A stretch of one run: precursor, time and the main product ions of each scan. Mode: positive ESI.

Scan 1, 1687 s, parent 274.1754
144.0445 7
158.0579 15
159.0681 100
160.0731 14
162.0546 42
163.0586 15
172.0754 30
175.0612 10
186.0914 29
214.1226 7

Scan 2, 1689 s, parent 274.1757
158.0613 11
159.0681 100
160.0718 11
162.0558 23
172.0757 36
173.0811 9
175.0614 11
186.0914 42
256.1700 6
274.1797 53

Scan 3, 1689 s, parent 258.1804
130.0703 6
131.0761 8
159.0685 100
160.0735 15
162.0552 8
172.0755 48
173.0838 8
174.0829 6
181.0898 6
186.0929 6

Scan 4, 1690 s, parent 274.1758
130.0639 6
158.0592 9
159.0683 100
160.0714 20
162.0560 28
172.0766 26
173.0816 7
175.0606 8
186.0920 36
214.1243 9

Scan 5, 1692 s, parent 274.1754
116.0517 9
144.0435 13
158.0587 13
159.0682 100
160.0712 20
162.0559 30
172.0761 42
175.0609 14
186.0912 38
187.0918 12

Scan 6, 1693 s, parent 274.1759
120.0430 12
145.0456 7
158.0640 8
159.0678 100
162.0551 22
163.0596 13
172.0758 26
186.0905 44
188.0701 10
274.1795 42

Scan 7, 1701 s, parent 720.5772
104.1093 7
151.1163 7
164.0093 7
184.0726 100
184.1017 7
245.9161 7
255.1563 7
283.0227 28
461.3192 11
577.5115 7

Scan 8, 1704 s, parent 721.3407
125.0016 7
174.9352 7
184.0738 100
185.0798 12
226.9544 7
277.2185 9
283.0180 37
455.1234 8
461.3347 9
462.3307 9

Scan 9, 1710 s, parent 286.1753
158.0603 20
159.0683 43
172.0761 25
183.0674 20
184.0768 77
185.0827 29
198.0923 100
199.0968 21
212.1069 18
240.1378 15

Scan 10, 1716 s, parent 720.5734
184.0743 100
185.0762 13
186.0767 8
283.0177 18
294.9412 6
440.3515 7
443.2060 6
461.3228 13
462.3256 7
553.0266 7

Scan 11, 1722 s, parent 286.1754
158.0607 19
159.0678 24
162.0549 17
172.0765 23
183.0680 28
184.0765 82
185.0850 23
186.0562 19
198.0917 100
199.0968 21

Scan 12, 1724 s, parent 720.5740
184.0740 100
185.0759 12
186.0821 12
283.0203 9
304.1391 7
341.3084 6
439.3269 10
461.3217 14
463.3345 8
577.5115 8

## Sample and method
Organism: Pseudomonas aeruginosa
MS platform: maXis
Preparation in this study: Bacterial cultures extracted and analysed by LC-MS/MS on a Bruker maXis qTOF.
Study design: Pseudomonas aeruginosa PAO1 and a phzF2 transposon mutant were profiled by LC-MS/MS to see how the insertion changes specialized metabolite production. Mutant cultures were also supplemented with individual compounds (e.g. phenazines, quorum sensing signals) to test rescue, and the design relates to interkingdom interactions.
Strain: PAO1
Genotype: wild type
Title: Paeruginosa PAO1 - PhzF2 metabolomics
Repository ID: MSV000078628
